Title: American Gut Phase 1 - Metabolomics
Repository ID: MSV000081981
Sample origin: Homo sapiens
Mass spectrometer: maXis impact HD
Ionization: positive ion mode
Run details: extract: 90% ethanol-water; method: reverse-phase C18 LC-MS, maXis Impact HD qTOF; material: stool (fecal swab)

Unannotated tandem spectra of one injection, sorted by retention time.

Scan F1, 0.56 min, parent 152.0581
high (>30%): 89.0591; 152.0580. mid (5-30%): 95.0505; 110.0323; 110.9757; 128.0444; 135.0297. low (<5%): 121.0660; 133.0046.

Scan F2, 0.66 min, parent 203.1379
high (>30%): 86.0962. mid (5-30%): 156.1357; 194.1140; 203.1378. low (<5%): 130.0508; 144.0670; 156.9074; 166.9609; 176.1249; 179.0308.

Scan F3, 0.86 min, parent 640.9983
high (>30%): 93.0683; 188.0675; 251.9213; 266.9433; 281.0999; 345.0832; 413.0934; 437.0567; 445.0213; 622.0272.

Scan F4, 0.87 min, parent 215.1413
high (>30%): 116.0713; 215.1404. mid (5-30%): 111.9869; 120.0436; 142.0480; 150.9250; 173.0112; 187.9164.

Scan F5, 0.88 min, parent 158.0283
high (>30%): 158.0274. mid (5-30%): 85.0311; 97.0292; 98.0321; 106.9948; 115.0293; 125.0039. low (<5%): 125.9639; 129.1049; 136.0510.

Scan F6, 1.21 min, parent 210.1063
high (>30%): 87.0433; 89.0592; 103.0391; 163.0971; 191.0908. mid (5-30%): 77.0611; 83.0830; 103.0753; 185.9614; 210.1033.

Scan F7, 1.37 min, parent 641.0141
high (>30%): 245.9349; 269.0288; 519.0924; 540.0216; 545.0270; 552.0151; 568.9084; 601.9269; 602.0220; 603.0340.

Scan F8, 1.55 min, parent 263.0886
high (>30%): 85.0496; 121.1038; 150.0778; 174.0299; 182.9580; 195.0583; 226.9146; 232.0785; 233.0831; 237.8743.

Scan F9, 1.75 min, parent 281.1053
high (>30%): 123.0798; 136.0779; 281.1076. mid (5-30%): 104.9134; 122.0732; 125.0952; 167.0440; 271.1512; 275.0550; 279.0907.

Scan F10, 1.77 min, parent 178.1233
high (>30%): 178.1217. mid (5-30%): 119.0510; 120.0511; 121.0672; 133.0052; 172.0143. low (<5%): 125.9583.

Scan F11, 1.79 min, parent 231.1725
high (>30%): 86.0969; 231.1714. mid (5-30%): 87.0960. low (<5%): 77.8893; 138.0906; 144.9948; 181.0434; 185.1677; 203.1191; 213.1125.

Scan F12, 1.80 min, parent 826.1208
high (>30%): 622.0307. mid (5-30%): 188.0732; 205.0967; 206.1076; 248.9236; 351.9503; 373.9696; 393.9688; 475.9955; 623.0303.

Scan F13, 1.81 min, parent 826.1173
high (>30%): 188.0725; 622.0270. mid (5-30%): 205.0965; 475.9924; 540.0087; 623.0338. low (<5%): 146.0636; 189.0795; 206.1006; 351.9636.

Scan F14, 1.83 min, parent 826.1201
high (>30%): 622.0289. mid (5-30%): 188.0723; 205.0952; 623.0309. low (<5%): 146.0623; 189.0776; 206.0984; 393.9696; 477.9972; 558.0204.

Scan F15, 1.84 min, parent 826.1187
high (>30%): 622.0287. mid (5-30%): 188.0702; 205.0991; 540.0079; 623.0300. low (<5%): 144.0840; 189.0696; 206.1017; 227.9315; 393.9717.

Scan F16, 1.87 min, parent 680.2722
high (>30%): 438.2597; 439.2613; 600.3190; 601.3161. mid (5-30%): 204.1030; 205.1030; 275.1811; 292.2077; 602.3158; 622.0353.

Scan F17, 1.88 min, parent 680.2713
high (>30%): 204.1043; 438.2595; 600.3159. mid (5-30%): 147.0432; 292.2011; 439.2637; 583.2791; 601.3116; 622.0316; 680.2740.

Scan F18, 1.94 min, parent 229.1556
high (>30%): 86.0954; 116.0724. mid (5-30%): 87.0946; 97.0941; 128.9496; 132.1003; 142.0944; 181.9521; 186.9612; 210.0739.

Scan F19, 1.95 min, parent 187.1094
high (>30%): 144.0801; 146.0597. mid (5-30%): 115.0558; 118.0647; 142.0676; 143.0752; 145.0646; 159.0458; 169.0947; 170.0594.

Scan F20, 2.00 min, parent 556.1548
high (>30%): 136.0625. mid (5-30%): 95.0896; 202.0806; 229.1567; 258.1065; 324.0765; 495.4630; 542.1178; 554.1891; 556.1614.

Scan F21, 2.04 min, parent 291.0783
high (>30%): 289.0890; 291.0797. mid (5-30%): 114.1037; 129.1063; 138.0048; 178.0803; 203.0624; 221.1037; 247.0857; 289.1765.

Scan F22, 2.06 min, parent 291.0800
high (>30%): 289.0896; 291.0794. mid (5-30%): 132.1012; 205.0170; 249.0405; 289.1789. low (<5%): 115.0079; 135.0231; 171.0365; 232.0849.

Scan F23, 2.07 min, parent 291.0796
high (>30%): 289.0902; 291.0834. mid (5-30%): 222.0200; 232.0869. low (<5%): 139.0451; 151.0280; 159.0400; 231.0874; 265.0958; 289.0463.

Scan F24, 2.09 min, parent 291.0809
high (>30%): 289.0893; 291.0809. mid (5-30%): 231.0838. low (<5%): 133.0222; 195.0549; 221.0700; 232.0844; 249.0372; 288.9998; 289.0398.

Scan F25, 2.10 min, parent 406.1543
high (>30%): 122.0726; 240.0698; 406.1537. mid (5-30%): 123.0796; 126.0547; 139.1008; 156.0116. low (<5%): 223.1517; 241.0782; 251.1499.

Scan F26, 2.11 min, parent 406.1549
high (>30%): 240.0683; 406.1560. mid (5-30%): 122.0717; 126.0548; 157.0179. low (<5%): 128.0186; 139.0974; 156.0140; 242.0593; 300.1270.

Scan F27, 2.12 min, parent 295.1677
high (>30%): 86.0970. mid (5-30%): 146.0790; 166.0871; 209.0952; 212.1107; 218.8629; 221.1861; 226.0769; 231.1109; 293.1125.

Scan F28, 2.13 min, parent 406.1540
high (>30%): 240.0682; 406.1531. mid (5-30%): 122.0724; 123.0703; 139.0965; 156.0129; 158.0279; 219.1196; 283.0800; 359.2480.

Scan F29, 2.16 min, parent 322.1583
high (>30%): 303.1427; 322.1562. mid (5-30%): 100.0760; 134.0588; 158.0943; 175.1128; 181.0405; 211.1433; 225.0513; 277.1025.

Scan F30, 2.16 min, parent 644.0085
high (>30%): 644.0098. mid (5-30%): 176.1181; 202.0314; 288.0358; 315.0251; 384.0857; 554.6774; 602.0216; 605.2686; 641.0043.

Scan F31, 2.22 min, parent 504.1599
high (>30%): 281.1092; 504.1596. mid (5-30%): 137.0810; 144.0142; 221.1363; 253.1145; 282.1152; 314.0869; 316.0899; 386.1725.

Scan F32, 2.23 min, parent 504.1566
high (>30%): 253.1163; 281.1069; 504.1594. mid (5-30%): 82.9470; 254.1148; 282.1041; 284.0941; 314.0901; 315.0943; 502.1457.

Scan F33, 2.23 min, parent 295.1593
high (>30%): 120.0804; 136.0752; 166.0875; 191.1200. mid (5-30%): 97.0278; 167.0870; 182.0854; 210.1292; 248.1174; 290.9203.

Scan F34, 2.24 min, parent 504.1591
high (>30%): 281.1095; 504.1581. mid (5-30%): 86.1017; 167.0403; 193.1196; 197.1323; 282.1119; 292.1144; 314.0898; 315.0945.

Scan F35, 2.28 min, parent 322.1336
high (>30%): 320.1398. mid (5-30%): 262.1397; 319.1343; 322.1351. low (<5%): 119.0878; 145.0201; 188.0330; 219.0058; 260.1966; 265.1689.

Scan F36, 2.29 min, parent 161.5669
high (>30%): 126.0452; 139.0520; 148.0574. mid (5-30%): 98.0310; 104.0299; 117.0387; 125.0273; 137.9918; 139.9813; 145.0161.

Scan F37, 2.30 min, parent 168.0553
high (>30%): 168.0563. mid (5-30%): 126.0451; 135.0497; 139.0523; 146.0383; 155.0487. low (<5%): 130.0428; 134.9972; 148.0543; 159.0562.

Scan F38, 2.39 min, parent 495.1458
high (>30%): 495.1480. mid (5-30%): 81.9420; 275.9991; 320.3350; 375.1997; 415.1770; 493.1685; 493.2357. low (<5%): 148.0641; 240.0822.

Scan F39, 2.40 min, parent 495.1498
high (>30%): 495.1482. mid (5-30%): 375.1979. low (<5%): 125.0957; 402.1570; 415.2036; 451.5465; 453.2280; 492.1488; 493.1580; 493.2224.

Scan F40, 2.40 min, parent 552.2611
high (>30%): 552.2653. mid (5-30%): 135.1153; 142.0778; 169.1079; 218.1318; 297.1788; 301.1926; 307.0459; 310.1666; 311.1371.

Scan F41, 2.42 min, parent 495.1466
high (>30%): 495.1484. mid (5-30%): 160.0487; 183.0802; 210.9506; 375.2032; 434.1759; 476.2920; 493.2313. low (<5%): 138.1363; 203.1567.

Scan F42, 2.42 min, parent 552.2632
high (>30%): 552.2589. mid (5-30%): 89.0601; 96.0453; 151.0194; 245.1218; 349.1820; 395.0377; 398.1474; 431.7162; 536.0925.

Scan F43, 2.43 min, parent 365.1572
high (>30%): 363.1624; 365.1576. low (<5%): 143.0741; 182.0810; 193.0038; 207.0590; 231.0807; 270.7018; 277.0992; 319.1406.

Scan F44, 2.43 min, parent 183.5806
high (>30%): 139.0520; 161.0655. mid (5-30%): 97.9702; 126.0464; 135.0493; 145.0169; 148.0587; 159.9706; 163.0281; 181.0374.

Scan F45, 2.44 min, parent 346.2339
high (>30%): 89.0601; 133.0862; 327.2014. mid (5-30%): 177.1127; 328.2054; 344.2276. low (<5%): 134.0895; 183.0785; 221.1388; 329.2075.

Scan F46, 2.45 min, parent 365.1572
high (>30%): 363.1631. mid (5-30%): 305.1577; 365.1588. low (<5%): 306.1627.

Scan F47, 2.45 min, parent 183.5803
high (>30%): 139.0538; 161.0652. mid (5-30%): 117.0395; 126.0423; 131.9739; 145.0184; 148.0594; 162.0671; 163.0283; 163.0621.

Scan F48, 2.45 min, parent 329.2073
high (>30%): 89.0601; 133.0862; 177.1127; 327.2017. mid (5-30%): 90.0636; 134.0898; 178.1163; 221.1391; 239.1499; 283.1752.

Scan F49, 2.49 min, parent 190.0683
high (>30%): 161.0653; 190.0680. mid (5-30%): 126.0436; 139.0516; 146.0556; 168.0568. low (<5%): 98.9737; 145.0182; 151.0479; 181.0420.

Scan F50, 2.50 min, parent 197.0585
high (>30%): 168.0553; 197.0579. mid (5-30%): 113.9609; 141.0482; 146.0421; 148.0618; 155.0432; 174.9728; 177.0534. low (<5%): 127.0380.

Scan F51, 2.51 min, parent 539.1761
high (>30%): 539.1741. mid (5-30%): 419.2285; 439.2382. low (<5%): 231.1236; 232.1124; 327.0192; 390.1162; 393.1653; 421.2509; 537.2598.

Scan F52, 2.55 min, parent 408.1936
high (>30%): 408.1893. mid (5-30%): 177.1112; 189.0479; 215.0626; 363.1652. low (<5%): 95.8691; 207.0487; 277.1348; 284.1782; 316.1392.

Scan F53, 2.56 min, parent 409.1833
high (>30%): 407.1883; 409.1832. low (<5%): 133.9718; 207.0591; 247.0999; 349.1901; 363.1650; 391.1878; 407.2518.

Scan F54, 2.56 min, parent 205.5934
high (>30%): 161.0638; 183.0787. mid (5-30%): 124.9899; 126.0445; 139.0497; 145.0175; 148.0581; 163.0318; 181.0354; 189.0429.

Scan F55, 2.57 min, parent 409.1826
high (>30%): 407.1878; 409.1833. mid (5-30%): 349.1835. low (<5%): 275.1155; 350.1899.

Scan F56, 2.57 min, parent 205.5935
high (>30%): 161.0657; 163.0294; 183.0790. mid (5-30%): 119.0008; 126.0453; 139.0512; 145.0177; 148.0595; 174.0757; 189.0441.

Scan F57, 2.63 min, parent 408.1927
high (>30%): 349.1846; 408.1935. mid (5-30%): 350.1873. low (<5%): 351.1892.

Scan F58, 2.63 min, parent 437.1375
high (>30%): 437.1400. mid (5-30%): 207.0508; 277.0934; 379.1311; 435.2203. low (<5%): 163.0328; 181.0476; 221.0664; 354.1404; 408.1187.

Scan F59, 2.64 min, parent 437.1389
high (>30%): 435.2213; 437.1389. mid (5-30%): 181.0358; 221.0623; 363.1643; 379.1340. low (<5%): 175.0465; 189.0388; 247.0871; 411.7104.

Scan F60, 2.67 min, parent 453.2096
high (>30%): 453.2102. mid (5-30%): 451.2133. low (<5%): 181.1205; 196.0171; 221.9754; 251.0793; 275.1096; 319.1349; 410.1768; 435.2041.

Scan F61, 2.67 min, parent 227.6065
high (>30%): 161.0664; 183.0798; 205.0925; 207.0565. mid (5-30%): 139.0525; 143.0019; 145.0183; 163.0273; 181.0396; 189.0435.

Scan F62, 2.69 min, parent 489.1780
high (>30%): 453.2007. mid (5-30%): 189.0427; 207.0551; 233.0703; 251.0809; 277.0947; 415.2513; 429.2309; 454.2097; 489.1744.

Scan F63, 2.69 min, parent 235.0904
high (>30%): 147.0402; 235.0908. mid (5-30%): 160.9899; 161.0634; 174.0695; 179.0022; 182.0639; 183.0791; 204.0726; 205.0162.

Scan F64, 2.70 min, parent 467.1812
high (>30%): 467.1810. mid (5-30%): 207.0537; 233.0710; 409.1721; 465.1935. low (<5%): 251.0779; 277.1014; 292.0577; 365.1450; 425.1458.

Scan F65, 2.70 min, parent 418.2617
high (>30%): 89.0600; 133.0861; 134.0897; 177.1124; 416.2578. mid (5-30%): 90.0640; 178.1154; 221.1369; 222.1421; 415.2536.

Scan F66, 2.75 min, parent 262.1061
high (>30%): 262.1076. mid (5-30%): 112.1166; 148.0356; 163.0822; 211.1404; 227.1266; 229.1378; 244.0946; 245.1010; 245.1479.

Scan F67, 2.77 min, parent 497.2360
high (>30%): 497.2367. mid (5-30%): 495.2416. low (<5%): 112.0729; 219.1447; 232.0731; 245.0557; 249.1205; 365.1878; 432.8132; 495.3071.

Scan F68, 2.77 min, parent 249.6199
high (>30%): 145.0182; 161.0646; 163.0269; 183.0798; 189.0465; 205.0933; 207.0530; 227.1058; 233.0701. mid (5-30%): 174.0741.

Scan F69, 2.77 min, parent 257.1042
high (>30%): 147.0387; 257.1046. mid (5-30%): 138.0308; 160.0473; 179.0015; 182.0621; 204.0721; 205.0177; 235.0939; 249.0401.

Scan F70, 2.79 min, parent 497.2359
high (>30%): 495.2416; 497.2361. mid (5-30%): 437.2353.

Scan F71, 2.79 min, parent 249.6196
high (>30%): 139.0525; 161.0649; 163.0275; 189.0450; 205.0917; 207.0559; 227.1055; 233.0703. mid (5-30%): 145.0173; 183.0798.

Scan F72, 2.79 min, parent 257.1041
high (>30%): 182.0584; 257.1060. mid (5-30%): 89.0588; 138.0340; 147.0386; 160.0479; 160.9880; 179.0002; 235.0979; 249.0433.

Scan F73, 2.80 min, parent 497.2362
high (>30%): 495.2418. mid (5-30%): 437.2368; 497.2396. low (<5%): 438.2363.

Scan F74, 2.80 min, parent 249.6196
high (>30%): 145.0185; 161.0645; 163.0272; 207.0551; 227.1060; 233.0715. mid (5-30%): 126.0479; 148.0562; 183.0787; 189.0448.

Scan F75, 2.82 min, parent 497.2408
high (>30%): 495.2415. mid (5-30%): 437.2366; 497.2408. low (<5%): 438.2392.

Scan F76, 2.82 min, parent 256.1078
high (>30%): 256.1077. mid (5-30%): 139.0530; 147.0362; 163.0284; 174.0757; 179.0030; 205.0949; 227.1053; 235.0953; 251.0811.

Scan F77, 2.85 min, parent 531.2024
high (>30%): 528.2991; 531.2011. mid (5-30%): 103.0425; 215.1461; 473.1958; 474.2045; 499.2689; 527.3026; 529.1756; 529.2997.

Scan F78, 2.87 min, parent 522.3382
high (>30%): 89.0602; 133.0862; 503.3062; 520.3327. mid (5-30%): 177.1127; 221.1388; 265.1646; 271.1307; 504.3095; 505.3109.

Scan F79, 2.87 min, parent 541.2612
high (>30%): 539.2689; 541.2629. low (<5%): 363.1657; 437.2332; 481.2639.

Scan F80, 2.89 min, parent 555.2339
high (>30%): 555.2338. mid (5-30%): 207.0550; 292.0562; 303.1099; 469.1721; 513.1981; 553.2471. low (<5%): 251.0814; 425.1440; 453.2010.

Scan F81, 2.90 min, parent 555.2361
high (>30%): 553.2461; 555.2427. mid (5-30%): 437.2327; 495.2385. low (<5%): 233.0701; 438.2446.

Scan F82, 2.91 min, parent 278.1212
high (>30%): 147.0392; 278.1214. mid (5-30%): 120.0797; 159.0452; 168.0521; 181.0634; 182.0622; 189.0459; 205.0920; 207.0551.

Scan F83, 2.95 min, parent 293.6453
high (>30%): 163.0283; 189.0454; 207.0542; 233.0715; 249.1204; 251.0814; 271.1305; 277.0985. mid (5-30%): 145.0188; 227.1026.

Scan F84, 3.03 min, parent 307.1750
high (>30%): 89.0604; 133.0857; 144.0776; 166.0898; 177.1105; 188.1059. mid (5-30%): 90.0633; 131.0665; 134.0886; 193.0669.

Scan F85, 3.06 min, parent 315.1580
high (>30%): 315.1575. mid (5-30%): 89.0600; 207.0537; 233.0716; 293.1454. low (<5%): 161.0652; 166.0933; 177.1136; 189.0442; 271.1297.

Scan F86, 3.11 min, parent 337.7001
high (>30%): 89.0604; 133.0861; 144.0780; 166.0913; 177.1132; 188.1040; 233.0698; 251.0811; 315.1566; 329.1898.

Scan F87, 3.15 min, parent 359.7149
high (>30%): 89.0600; 133.0862; 144.0780; 166.0911; 188.1051; 210.1175; 351.2019. mid (5-30%): 177.1119; 232.1308; 337.1719.

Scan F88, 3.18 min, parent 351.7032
high (>30%): 89.0600; 133.0859; 144.0775; 166.0906; 188.1033. mid (5-30%): 175.0970; 177.1120; 210.1162; 221.1403; 232.1300.

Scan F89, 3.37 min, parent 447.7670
high (>30%): 89.0603; 133.0859; 166.0907; 177.1130; 188.1036; 232.1313; 439.2530. mid (5-30%): 210.1195; 221.1397; 254.1438.

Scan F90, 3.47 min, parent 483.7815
high (>30%): 89.0607; 133.0861; 166.0913; 177.1127. mid (5-30%): 87.0434; 144.0789; 188.1055; 210.1151; 221.1391; 232.1316.

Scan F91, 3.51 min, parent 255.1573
high (>30%): 255.1575. mid (5-30%): 122.0675; 133.0999; 142.0550; 148.1208; 176.1153; 200.0263; 200.1452; 203.1022; 229.8383.

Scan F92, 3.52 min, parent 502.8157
high (>30%): 89.0603; 133.0858; 177.1139; 221.1389. mid (5-30%): 87.0433; 102.0691; 166.0898; 199.1279; 494.3053; 501.2620.

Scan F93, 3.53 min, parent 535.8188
high (>30%): 89.0605; 133.0879; 177.1128; 221.1400; 527.3072; 527.8052; 535.8166. mid (5-30%): 188.1058; 193.0487; 524.8318.

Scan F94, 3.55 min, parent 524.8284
high (>30%): 89.0603; 133.0872; 177.1126. mid (5-30%): 102.0689; 144.0755; 166.0938; 199.1260; 221.1378; 265.1657; 523.2764.

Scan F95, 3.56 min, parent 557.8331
high (>30%): 89.0595; 133.0855; 177.1126; 547.3464; 549.3217; 549.8231; 557.8303. mid (5-30%): 221.1400; 232.1315; 546.8427.

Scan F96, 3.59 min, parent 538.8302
high (>30%): 89.0592; 133.0853; 155.0991; 177.1125. mid (5-30%): 80.0560; 87.0451; 199.1251; 221.1381; 243.1537; 527.3099.

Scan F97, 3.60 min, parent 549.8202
high (>30%): 89.0611; 133.0864; 177.1120; 188.1039; 221.1393. mid (5-30%): 144.0789; 166.0900; 199.1250; 232.1310; 254.1416.

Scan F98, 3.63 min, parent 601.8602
high (>30%): 89.0602; 133.0884; 177.1115; 593.3408; 599.8838; 601.8571. mid (5-30%): 298.1690; 591.3636; 593.8510; 594.3485.

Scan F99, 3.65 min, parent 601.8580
high (>30%): 89.0597; 133.0878; 177.1115; 593.3417; 601.8580. mid (5-30%): 144.0789; 265.1665; 590.8671; 593.8453; 599.8909.

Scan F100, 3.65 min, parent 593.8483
high (>30%): 89.0603; 133.0860; 177.1116; 210.1180; 221.1417. mid (5-30%): 87.0434; 155.1044; 166.0928; 188.1060; 276.1551.
